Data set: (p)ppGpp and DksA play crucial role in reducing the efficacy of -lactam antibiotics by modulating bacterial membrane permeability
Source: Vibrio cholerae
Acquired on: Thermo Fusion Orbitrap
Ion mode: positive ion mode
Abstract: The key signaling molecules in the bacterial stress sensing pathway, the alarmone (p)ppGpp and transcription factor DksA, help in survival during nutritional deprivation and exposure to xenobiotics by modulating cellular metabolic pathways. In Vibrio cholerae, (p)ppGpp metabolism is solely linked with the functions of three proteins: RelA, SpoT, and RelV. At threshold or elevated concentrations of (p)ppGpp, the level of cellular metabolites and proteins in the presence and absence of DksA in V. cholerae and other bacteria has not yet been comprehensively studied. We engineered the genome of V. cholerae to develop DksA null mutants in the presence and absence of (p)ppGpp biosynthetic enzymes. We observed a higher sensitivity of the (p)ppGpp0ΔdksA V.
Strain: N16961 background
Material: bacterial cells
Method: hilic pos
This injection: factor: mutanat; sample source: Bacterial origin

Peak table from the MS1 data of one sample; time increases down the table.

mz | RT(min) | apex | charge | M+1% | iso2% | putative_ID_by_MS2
567.9897 | 7.43 | 1.9e6 | 1 | 9 | - |
784.9778 | 7.43 | 1.4e6 | 1 | 19 | 4 |
608.9912 | 7.43 | 1.3e6 | 1 | 10 | - |
649.9927 | 7.43 | 1.0e6 | 1 | 10 | - |
925.0230 | 7.43 | 9.4e5 | 1 | 23 | 7 |
866.9810 | 7.43 | 8.9e5 | 1 | 23 | 5 |
690.9942 | 7.43 | 7.9e5 | 1 | 11 | - |
664.9980 | 7.43 | 5.9e5 | 1 | 18 | - |
731.9957 | 7.43 | 5.7e5 | 1 | 17 | - |
527.4899 | 7.43 | 5.1e5 | 1 | 7 | - |
568.4914 | 7.43 | 5.1e5 | 2 | 36 | - |
772.9974 | 7.43 | 4.2e5 | 1 | 14 | - |
720.0152 | 7.43 | 4.1e5 | - | - | - |
747.0012 | 7.43 | 4.1e5 | 1 | 18 | - |
638.0122 | 7.43 | 4.1e5 | 1 | 9 | - |
485.9867 | 7.43 | 4.0e5 | - | - | - |
813.9990 | 7.43 | 3.4e5 | 1 | 16 | - |
650.4946 | 7.43 | 3.3e5 | - | - | - |
560.9819 | 7.43 | 2.9e5 | - | - | - |
691.4959 | 7.43 | 2.9e5 | - | - | - |
829.0042 | 7.43 | 2.7e5 | 1 | 21 | - |
802.0184 | 7.43 | 2.6e5 | - | - | - |
601.9834 | 7.43 | 2.3e5 | - | - | - |
855.0005 | 7.43 | 2.2e5 | - | - | - |
732.4977 | 7.43 | 2.1e5 | 2 | 45 | - |
773.4991 | 7.43 | 1.7e5 | - | - | - |
911.0078 | 7.43 | 1.6e5 | 1 | 24 | - |
896.0022 | 7.43 | 1.6e5 | 2 | 54 | - |
907.9827 | 7.43 | 1.6e5 | - | - | - |
720.5172 | 7.43 | 1.5e5 | - | - | - |
814.5005 | 7.43 | 1.4e5 | - | - | - |
884.0217 | 7.43 | 1.4e5 | - | - | - |
679.5156 | 7.43 | 1.3e5 | - | - | - |
761.5186 | 7.43 | 1.3e5 | - | - | - |
806.9910 | 7.43 | 1.3e5 | - | - | - |
638.5141 | 7.43 | 1.2e5 | - | - | - |
765.9895 | 7.43 | 1.2e5 | - | - | - |
937.0035 | 7.43 | 1.2e5 | - | - | - |
818.9726 | 7.43 | 1.1e5 | - | - | - |
855.5024 | 7.43 | 1.1e5 | - | - | - |
631.0046 | 7.43 | 1.1e5 | - | - | - |
672.0057 | 7.43 | 1.1e5 | - | - | - |
802.5201 | 7.43 | 1.0e5 | - | - | - |
754.0091 | 7.43 | 1.0e5 | 2 | 51 | - |
993.0110 | 7.43 | 9.1e4 | 1 | 29 | - |
843.5218 | 7.43 | 8.7e4 | - | - | - |
486.4885 | 7.43 | 8.1e4 | - | - | - |
859.9735 | 7.43 | 7.6e4 | - | - | - |
520.4822 | 7.43 | 7.5e4 | - | - | - |
989.9860 | 7.43 | 7.0e4 | - | - | - |
884.5237 | 7.43 | 6.5e4 | - | - | - |
556.0094 | 7.43 | 6.1e4 | - | - | - |
949.4861 | 7.43 | 5.8e4 | 2 | 180 | - |
530.9815 | 7.46 | 5.0e5 | 1 | 15 | - |
612.9844 | 7.46 | 3.0e5 | - | - | - |
694.9877 | 7.46 | 2.0e5 | - | - | - |
616.9780 | 7.46 | 1.4e5 | - | - | - |
776.9909 | 7.46 | 1.3e5 | - | - | - |
698.9807 | 7.46 | 1.1e5 | - | - | - |
657.9795 | 7.46 | 1.1e5 | - | - | - |
739.9832 | 7.46 | 9.7e4 | - | - | - |
858.9941 | 7.46 | 6.9e4 | - | - | - |
284.9724 | 7.49 | 2.2e6 | 1 | 6 | 8 |
366.9754 | 7.49 | 1.3e6 | 1 | 8 | 8 |
448.9784 | 7.49 | 9.2e5 | 1 | 11 | 5 |
202.9693 | 7.49 | 7.2e5 | 1 | 5 | - |
308.9336 | 7.49 | 2.8e5 | - | - | - |
390.9366 | 7.49 | 1.9e5 | - | - | - |
554.9427 | 7.49 | 1.8e5 | - | - | - |
636.9456 | 7.49 | 1.7e5 | - | - | - |
546.9555 | 7.49 | 1.7e5 | - | - | - |
472.9397 | 7.49 | 1.5e5 | - | - | - |
718.9488 | 7.49 | 1.5e5 | - | - | - |
587.9573 | 7.49 | 1.3e5 | - | - | - |
628.9587 | 7.49 | 1.0e5 | - | - | - |
800.9523 | 7.49 | 1.0e5 | - | - | - |
505.9543 | 7.49 | 7.6e4 | - | - | - |
558.9360 | 7.49 | 6.5e4 | - | - | - |
882.9548 | 7.49 | 6.0e4 | - | - | - |
242.9618 | 7.52 | 3.1e5 | - | - | - |
234.9178 | 7.52 | 2.6e5 | - | - | - |
316.9209 | 7.52 | 2.6e5 | - | - | - |
120.9663 | 7.52 | 1.2e5 | - | - | - |
266.9231 | 7.52 | 1.1e5 | - | - | - |
300.9463 | 7.52 | 9.4e4 | - | - | - |
520.9196 | 7.52 | 6.1e4 | - | - | - |
144.9276 | 7.54 | 4.7e5 | - | - | - |
168.9461 | 7.54 | 1.5e5 | - | - | - |
274.9103 | 7.54 | 1.4e5 | - | - | - |
250.8917 | 7.54 | 1.2e5 | - | - | - |
218.9433 | 7.54 | 7.5e4 | - | - | - |
292.8764 | 7.54 | 7.0e4 | - | - | - |
226.9046 | 7.54 | 6.1e4 | - | - | - |
290.8843 | 7.54 | 5.9e4 | - | - | - |
78.9558 | 7.57 | 7.4e4 | - | - | - |
184.9200 | 7.57 | 6.4e4 | - | - | - |
136.9402 | 7.60 | 7.1e4 | - | - | - |
160.9014 | 7.72 | 1.6e5 | - | - | - |
393.2861 | 7.72 | 9.5e4 | - | - | - | C21H37N4O3+
147.1129 | 8.55 | 2.5e5 | 1 | 7 | - |
130.0863 | 8.55 | 8.2e4 | 1 | 7 | - | C6H12NO2+
102.0915 | 8.55 | 6.4e4 | 1 | 7 | - | C5H12NO+
175.1190 | 8.64 | 2.5e5 | 1 | 8 | - | Arginine, C6H14N4O2 [M+H]+
130.0976 | 8.64 | 1.2e5 | 1 | 6 | - | C5H12N3O+
297.2285 | 9.20 | 8.0e4 | 1 | 16 | - |
176.8753 | 10.50 | 1.2e5 | - | - | - |
157.1700 | 10.79 | 1.8e5 | - | - | - |
197.0008 | 11.29 | 6.4e4 | - | - | - |
155.9743 | 11.32 | 8.7e4 | 1 | 6 | - |
584.9330 | 12.51 | 7.5e4 | 1 | 44 | 14 |
140.0020 | 14.52 | 8.2e4 | - | - | - |
163.1329 | 15.29 | 6.0e4 | - | - | - |
200.0230 | 17.00 | 5.8e4 | - | - | - |
304.2483 | 18.09 | 7.8e4 | - | - | - | C16H30O4 [M+NH4]+
464.1431 | 18.33 | 2.3e5 | 1 | 26 | - |
445.1202 | 18.33 | 1.0e5 | 1 | 29 | - |
419.3157 | 18.36 | 1.1e5 | - | - | - | C26H43O4+
139.1118 | 18.39 | 7.8e4 | 1 | 14 | - | C9H15O+
462.1469 | 18.42 | 1.1e6 | 1 | 30 | - |
122.0813 | 18.54 | 6.8e4 | - | - | - |
163.1329 | 18.80 | 6.1e4 | - | - | - |
276.1959 | 19.54 | 7.8e4 | 1 | 18 | - |
526.4315 | 19.60 | 1.5e5 | 1 | 33 | - | C27H60NO8+
482.4052 | 19.60 | 1.4e5 | 1 | 28 | - | C25H56NO7+
570.4577 | 19.60 | 1.4e5 | 1 | 27 | - | C29H64NO9+
438.3790 | 19.60 | 1.1e5 | 1 | 27 | - |
614.4839 | 19.60 | 1.1e5 | 1 | 37 | - |
468.3896 | 19.60 | 8.9e4 | 1 | 20 | - |
556.4421 | 19.60 | 8.7e4 | 1 | 28 | - |
512.4159 | 19.60 | 8.4e4 | 1 | 32 | - | C26H58NO8+
343.2956 | 19.60 | 7.6e4 | 1 | 17 | - | C19H39N2O3+
658.5101 | 19.60 | 7.5e4 | 1 | 40 | - |
584.4734 | 19.60 | 6.5e4 | 1 | 29 | - |
600.4682 | 19.60 | 6.4e4 | 1 | 36 | - |
279.1591 | 19.63 | 3.0e5 | 1 | 20 | - |
149.0234 | 19.63 | 1.0e5 | 1 | 9 | - |
317.1150 | 19.63 | 8.8e4 | 1 | 17 | - |
496.4209 | 19.63 | 7.6e4 | 1 | 29 | - |
540.4471 | 19.63 | 7.4e4 | 1 | 27 | - | C28H62NO8+
452.3946 | 19.63 | 6.6e4 | 1 | 22 | - |
297.0583 | 19.66 | 3.5e5 | 1 | 11 | 19 |
116.0529 | 19.66 | 1.0e5 | - | - | - |
371.3157 | 19.69 | 1.3e5 | 1 | 27 | - |
391.2844 | 19.69 | 1.2e5 | 1 | 26 | - |
356.3524 | 19.69 | 7.4e4 | 1 | 24 | - | C22H46NO2+
338.3418 | 19.69 | 6.8e4 | 1 | 27 | - |
384.3473 | 19.69 | 6.1e4 | 1 | 21 | - | C23H46NO3+
174.1601 | 19.87 | 1.2e5 | - | - | - | C8H20N3O+
663.4538 | 19.90 | 8.3e4 | 1 | 45 | 11 |
721.5069 | 19.90 | 7.5e4 | 1 | 55 | - | C44H70N2O4P+
680.4803 | 19.96 | 2.0e5 | 1 | 47 | 11 |
195.1856 | 19.96 | 6.0e4 | 1 | 12 | - | C12H23N2+
532.4396 | 19.99 | 2.6e5 | 1 | 31 | 6 |
553.3689 | 19.99 | 1.6e5 | 1 | 34 | 9 |
242.2845 | 20.28 | 1.2e6 | 1 | 17 | 2 | Tetrabutylammonium, C16H36N [M]+
130.1591 | 20.85 | 6.6e4 | 1 | 9 | - |
